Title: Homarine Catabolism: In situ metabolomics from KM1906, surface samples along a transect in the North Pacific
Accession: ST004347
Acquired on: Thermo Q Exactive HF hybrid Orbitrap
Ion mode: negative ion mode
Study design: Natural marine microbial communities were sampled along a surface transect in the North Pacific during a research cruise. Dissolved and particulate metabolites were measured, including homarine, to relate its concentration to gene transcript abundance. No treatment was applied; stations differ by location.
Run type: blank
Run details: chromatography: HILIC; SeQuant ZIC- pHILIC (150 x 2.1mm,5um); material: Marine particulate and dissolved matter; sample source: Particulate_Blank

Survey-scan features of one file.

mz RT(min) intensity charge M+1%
132.056 4.92 2.5e5 - -
105.045 4.92 1.4e5 - -
120.056 4.92 1.3e5 - -
136.051 4.92 1.2e5 - -
95.024 4.92 8.6e4 - -
130.040 4.92 7.6e4 - -
78.918 4.92 7.4e4 - -
236.952 4.96 7.2e4 - -
114.935 4.97 1.8e5 - -
72.992 4.97 6.5e4 - -
253.217 4.97 5.7e4 - -
164.071 4.99 8.0e4 - -
63.961 4.99 7.4e4 - -
134.972 4.99 7.2e4 - -
61.036 4.99 6.6e4 - -
111.019 4.99 6.1e4 - -
220.997 5.00 5.6e4 - -
212.240 5.02 7.7e4 - -
117.018 5.02 7.4e4 - -
135.035 5.03 7.9e4 - -
219.087 5.05 8.1e4 - -
117.055 5.05 6.1e4 - -
61.998 5.06 1.7e5 - -
471.943 5.06 9.6e4 - -
140.965 5.06 6.6e4 - -
292.192 5.08 8.2e4 - -
212.017 5.09 1.3e5 - -
111.936 5.09 5.3e4 - -
123.978 5.09 4.7e4 - -
103.039 5.11 4.7e4 - -
88.039 5.12 5.0e4 - -
414.876 5.12 4.7e4 - -
233.924 5.14 6.6e4 - -
123.901 5.16 6.3e4 - -
326.188 5.16 4.6e4 - -
288.909 5.17 8.6e4 - -
122.966 5.17 6.0e4 - -
172.121 5.19 1.0e5 - -
337.331 5.19 7.1e4 - -
276.932 5.20 8.3e4 - -
257.925 5.23 7.6e4 - -
75.993 5.23 5.5e4 - -
265.157 5.25 7.0e4 - -
96.008 5.26 6.8e4 - -
474.286 5.26 6.6e4 - -
151.039 5.26 5.7e4 - -
184.937 5.26 4.9e4 - -
253.217 5.28 6.2e4 - -
173.082 5.28 5.9e4 - -
109.039 5.29 3.7e5 - -
91.029 5.29 3.0e5 - -
123.055 5.29 1.4e5 - -
201.113 5.29 8.0e4 - -
219.175 5.29 6.2e4 - -
100.039 5.29 4.9e4 - -
107.035 5.31 4.4e5 - -
132.056 5.31 3.2e5 - -
65.013 5.31 2.3e5 - -
120.056 5.31 1.8e5 - -
145.051 5.31 1.8e5 - -
68.013 5.31 1.7e5 - -
82.029 5.31 1.5e5 - -
134.035 5.31 1.1e5 - -
171.066 5.31 9.2e4 - -
65.997 5.31 8.8e4 - -
129.055 5.31 7.8e4 - -
111.019 5.31 6.6e4 - -
137.035 5.31 6.3e4 - -
93.017 5.31 4.9e4 - -
82.040 5.32 3.6e5 - -
114.935 5.32 1.8e5 - -
81.045 5.32 1.3e5 - -
188.092 5.32 8.0e4 - -
96.969 5.32 6.8e4 - -
312.172 5.32 5.6e4 - -
74.993 5.34 2.9e5 - -
61.001 5.34 2.3e5 - -
103.039 5.34 4.5e4 - -
143.070 5.35 6.5e4 - -
471.943 5.37 1.2e5 - -
76.990 5.37 4.9e4 - -
61.017 5.38 1.7e5 - -
265.148 5.38 8.4e4 - -
74.993 5.40 3.2e5 - -
79.956 5.40 8.5e4 - -
78.973 5.40 4.7e4 - -
326.188 5.41 6.1e4 - -
96.984 5.43 2.1e5 - -
115.003 5.43 6.4e4 - -
114.019 5.43 5.3e4 - -
298.914 5.45 5.9e4 - -
137.986 5.45 4.8e4 - -
61.017 5.46 3.9e5 - -
212.235 5.46 1.8e5 - -
87.008 5.46 8.0e4 - -
94.931 5.46 7.9e4 - -
346.923 5.46 6.9e4 - -
122.966 5.46 6.2e4 - -
103.039 5.49 4.8e4 - -
95.983 5.51 1.1e5 - -
123.901 5.51 7.5e4 - -
61.036 5.51 6.3e4 - -
114.935 5.52 2.1e5 - -
90.027 5.52 1.5e5 - -
171.102 5.52 8.0e4 - -
117.055 5.52 6.2e4 - -
268.946 5.54 7.9e4 - -
61.017 5.55 4.2e5 - -
227.062 5.57 8.4e4 - -
173.081 5.57 5.1e4 - -
214.081 5.58 4.2e5 - -
269.249 5.58 1.0e5 - -
312.172 5.58 5.5e4 - -
91.039 5.60 2.6e5 - -
199.007 5.60 1.2e5 - -
257.925 5.60 6.2e4 - -
219.175 5.60 5.4e4 - -
219.087 5.61 5.4e4 - -
95.983 5.63 9.2e4 - -
156.943 5.63 6.5e4 - -
117.018 5.63 6.5e4 - -
171.065 5.63 4.6e4 - -
164.035 5.64 2.5e5 - -
114.935 5.64 1.4e5 - -
93.017 5.64 7.1e4 - -
135.035 5.66 6.2e4 - -
111.936 5.67 5.6e4 - -
120.044 5.69 8.7e4 - -
94.062 5.69 4.5e4 - -
197.049 5.70 1.1e5 - -
95.068 5.70 1.0e5 - -
242.176 5.73 1.7e5 - -
248.080 5.73 1.1e5 - -
72.992 5.73 8.2e4 - -
292.192 5.73 5.8e4 - -
117.928 5.73 5.7e4 - -
107.035 5.75 4.4e5 - -
132.056 5.75 3.1e5 - -
109.040 5.75 2.8e5 - -
120.056 5.75 2.3e5 - -
91.029 5.75 2.0e5 - -
114.935 5.75 1.7e5 - -
105.045 5.75 1.6e5 - -
121.051 5.75 1.5e5 - -
118.040 5.75 1.3e5 - -
131.035 5.75 1.2e5 - -
145.051 5.75 1.2e5 - -
134.035 5.75 1.1e5 - -
130.040 5.75 1.1e5 - -
68.013 5.75 1.0e5 - -
107.024 5.75 9.2e4 - -
96.008 5.75 8.7e4 - -
159.066 5.75 7.7e4 - -
163.061 5.75 7.5e4 - -
148.051 5.75 7.3e4 - -
110.035 5.75 6.1e4 - -
168.989 5.75 4.7e4 - -
65.013 5.76 9.6e4 - -
215.083 5.76 6.2e4 - -
123.901 5.78 6.7e4 - -
61.036 5.78 4.9e4 - -
212.015 5.79 9.6e4 - -
337.331 5.79 6.5e4 - -
116.933 5.81 1.2e5 - -
111.019 5.81 8.2e4 - -
81.045 5.81 8.0e4 - -
91.021 5.82 3.7e5 - -
61.017 5.82 3.7e5 - -
212.235 5.82 1.9e5 - -
136.051 5.82 8.6e4 - -
94.931 5.82 7.6e4 - -
88.039 5.85 6.1e4 - -
151.039 5.87 6.7e4 - -
253.217 5.87 6.3e4 - -
265.157 5.87 5.3e4 - -
94.997 5.87 5.0e4 - -
312.172 5.87 4.6e4 - -
140.985 5.88 3.5e5 - -
211.911 5.88 2.5e5 - -
93.044 5.88 6.7e4 - -
214.080 5.90 4.3e5 1 11
61.018 5.90 1.8e5 - -
212.131 5.90 1.3e5 - -
75.008 5.91 2.9e5 - -
72.992 5.91 6.5e4 - -
212.019 5.93 1.3e5 - -
96.969 5.95 7.7e4 - -
158.126 5.96 5.3e4 - -
91.028 5.99 1.1e5 - -
311.902 5.99 5.6e4 - -
163.061 5.99 5.5e4 - -
276.932 6.01 5.4e4 - -
227.058 6.04 1.4e5 - -
214.080 6.05 4.5e5 - -
241.217 6.05 8.7e4 - -
95.984 6.05 4.8e4 - -
283.630 6.10 6.0e4 - -
112.998 6.10 5.0e4 - -
143.071 6.12 6.7e4 - -
288.909 6.13 1.0e5 - -
312.172 6.15 6.7e4 - -
209.934 6.15 4.9e4 - -
134.972 6.16 8.1e4 - -
122.966 6.16 6.3e4 - -
76.990 6.16 6.1e4 - -
474.286 6.18 6.6e4 - -
135.035 6.18 5.7e4 - -
107.035 6.19 4.4e5 - -
109.040 6.19 4.1e5 - -
91.029 6.19 2.9e5 - -
132.056 6.19 2.9e5 - -
114.935 6.19 1.6e5 - -
145.051 6.19 1.5e5 - -
120.056 6.19 1.4e5 - -
65.997 6.19 1.4e5 - -
115.039 6.19 1.3e5 - -
105.045 6.19 1.3e5 - -
171.066 6.19 1.2e5 - -
123.055 6.19 1.1e5 - -
82.029 6.19 1.0e5 - -
134.035 6.19 1.0e5 - -
136.051 6.19 7.8e4 - -
101.023 6.24 8.8e4 - -
117.055 6.24 5.6e4 - -
93.017 6.24 5.5e4 - -
298.914 6.24 5.3e4 - -
61.036 6.25 5.4e4 - -
74.990 6.25 5.4e4 - -
411.090 6.28 7.9e4 - -
63.961 6.28 6.3e4 - -
107.049 6.28 6.2e4 - -
238.127 6.30 1.1e5 - -
313.931 6.32 2.1e5 - -
337.331 6.32 5.9e4 - -
120.044 6.32 5.7e4 - -
157.086 6.32 5.5e4 - -
88.039 6.32 5.1e4 - -
219.175 6.33 6.7e4 - -
185.154 6.35 5.6e4 - -
107.035 6.38 3.3e5 - -
109.040 6.38 2.7e5 - -
286.912 6.38 2.5e5 - -
145.051 6.38 1.7e5 - -
82.040 6.38 1.6e5 - -
91.029 6.38 1.5e5 - -
130.040 6.38 1.1e5 - -
105.045 6.38 1.0e5 - -
121.051 6.38 7.0e4 - -
265.157 6.38 6.7e4 - -
110.035 6.38 6.2e4 - -
163.061 6.38 5.9e4 - -
96.969 6.38 5.0e4 - -
122.035 6.38 4.7e4 - -
210.931 6.39 2.0e5 - -
102.055 6.39 1.5e5 - -
134.035 6.39 9.1e4 - -
111.055 6.39 7.4e4 - -
94.962 6.39 4.7e4 - -
194.939 6.41 1.5e5 - -
157.011 6.41 6.6e4 - -
95.024 6.41 6.0e4 - -
74.990 6.42 5.5e4 - -
195.905 6.44 6.7e4 - -
370.869 6.44 5.7e4 - -
326.188 6.44 5.6e4 - -
61.017 6.46 3.5e5 - -
212.235 6.46 1.6e5 - -
91.029 6.46 1.4e5 - -
123.901 6.46 8.1e4 - -
337.331 6.46 5.7e4 - -
272.883 6.49 1.1e5 - -
119.034 6.49 8.2e4 - -
298.914 6.50 6.7e4 - -
159.066 6.50 5.5e4 - -
212.133 6.52 1.2e5 - -
311.902 6.52 7.9e4 - -
135.035 6.53 6.5e4 - -
300.979 6.55 3.5e5 - -
85.028 6.55 2.4e5 - -
471.943 6.55 2.2e5 - -
137.035 6.55 4.6e4 - -
276.932 6.57 4.9e4 - -
208.934 6.58 4.5e5 - -
312.172 6.58 5.7e4 - -
234.921 6.60 7.5e4 - -
214.081 6.61 4.3e5 - -
292.892 6.61 2.1e5 - -
180.957 6.61 7.3e4 - -
283.630 6.61 6.1e4 - -
139.937 6.61 5.5e4 - -
95.975 6.63 1.9e5 - -
212.240 6.64 1.1e5 - -
227.062 6.64 9.2e4 - -
209.934 6.64 6.5e4 - -
157.086 6.64 5.7e4 - -
337.331 6.64 4.9e4 - -
129.055 6.67 6.9e4 - -
170.082 6.67 5.3e4 - -
100.039 6.67 4.8e4 - -
169.098 6.69 1.1e5 - -
219.175 6.69 5.9e4 - -
117.928 6.69 5.5e4 - -
212.937 6.70 5.1e4 - -
61.001 6.72 2.5e5 - -
78.966 6.72 2.2e5 - -
114.935 6.73 1.4e5 - -
339.904 6.73 9.8e4 - -
114.019 6.76 8.2e4 - -
107.024 6.76 7.2e4 - -
265.148 6.76 6.1e4 - -
117.055 6.76 4.8e4 - -
170.082 6.78 6.5e4 - -
132.056 6.80 2.0e5 - -
130.040 6.80 1.0e5 - -
233.924 6.80 9.5e4 - -
292.192 6.80 8.1e4 - -
171.066 6.80 6.5e4 - -
293.891 6.80 4.7e4 - -
145.051 6.81 1.7e5 - -
130.086 6.81 1.7e5 - -
118.040 6.81 8.6e4 - -
378.941 6.81 7.7e4 - -
137.035 6.81 6.5e4 - -
114.935 6.83 1.4e5 - -
128.993 6.83 8.7e4 - -
474.286 6.83 5.6e4 - -
109.040 6.84 3.7e5 - -
107.035 6.84 3.4e5 - -
91.029 6.84 2.6e5 - -
82.040 6.84 2.6e5 - -
92.024 6.84 1.9e5 - -
65.013 6.84 1.8e5 - -
68.013 6.84 1.5e5 - -
65.997 6.84 1.4e5 - -
136.051 6.84 1.3e5 - -
81.045 6.84 1.2e5 - -
120.056 6.84 1.2e5 - -
111.055 6.84 1.2e5 - -
95.024 6.84 1.1e5 - -
148.051 6.84 1.1e5 - -
121.051 6.84 1.0e5 - -
134.035 6.84 1.0e5 - -
163.061 6.84 9.9e4 - -
78.918 6.84 9.9e4 - -
159.066 6.84 7.1e4 - -
123.901 6.84 6.3e4 - -
71.013 6.84 5.9e4 - -
111.019 6.84 5.8e4 - -
151.039 6.86 7.1e4 - -
269.249 6.86 6.4e4 - -
123.997 6.86 6.3e4 - -
87.008 6.86 5.2e4 - -
112.998 6.89 5.6e4 - -
61.017 6.90 3.7e5 - -
211.912 6.90 2.8e5 - -
471.943 6.90 2.0e5 - -
212.235 6.90 1.7e5 - -
150.016 6.90 8.3e4 - -
94.931 6.90 7.7e4 - -
96.969 6.90 7.3e4 - -
95.028 6.90 6.7e4 - -
61.017 6.92 2.5e5 - -
212.241 6.92 1.3e5 - -
227.063 6.92 8.4e4 - -
122.966 6.92 5.4e4 - -
379.978 6.93 7.2e4 - -
93.044 6.93 7.0e4 - -
77.968 6.95 2.5e5 - -
79.956 6.95 9.8e4 - -
93.017 6.95 5.5e4 - -
560.875 6.96 7.5e4 - -
122.975 6.98 1.5e5 - -
244.050 6.98 1.1e5 - -
103.039 6.98 6.5e4 - -
63.961 6.98 6.2e4 - -
96.959 6.99 4.1e5 - -
206.163 6.99 8.7e4 - -
102.055 7.01 1.8e5 - -
146.024 7.01 7.6e4 - -
182.049 7.02 3.3e5 - -
88.039 7.02 6.1e4 - -
155.946 7.04 1.5e5 - -
170.996 7.04 1.5e5 - -
156.943 7.04 1.4e5 - -
94.962 7.04 4.8e4 - -
105.045 7.04 4.7e4 - -
96.984 7.05 2.3e5 - -
138.019 7.05 1.2e5 - -
123.901 7.05 8.0e4 - -
173.957 7.07 4.2e5 1 17
378.941 7.07 6.5e4 - -
337.331 7.07 5.5e4 - -
143.070 7.07 5.1e4 - -
188.092 7.10 8.3e4 - -
144.029 7.10 5.6e4 - -
116.927 7.11 3.8e5 - -
151.062 7.11 1.6e5 - -
125.035 7.11 4.8e4 - -
174.954 7.13 2.8e5 - -
95.975 7.14 1.8e5 - -
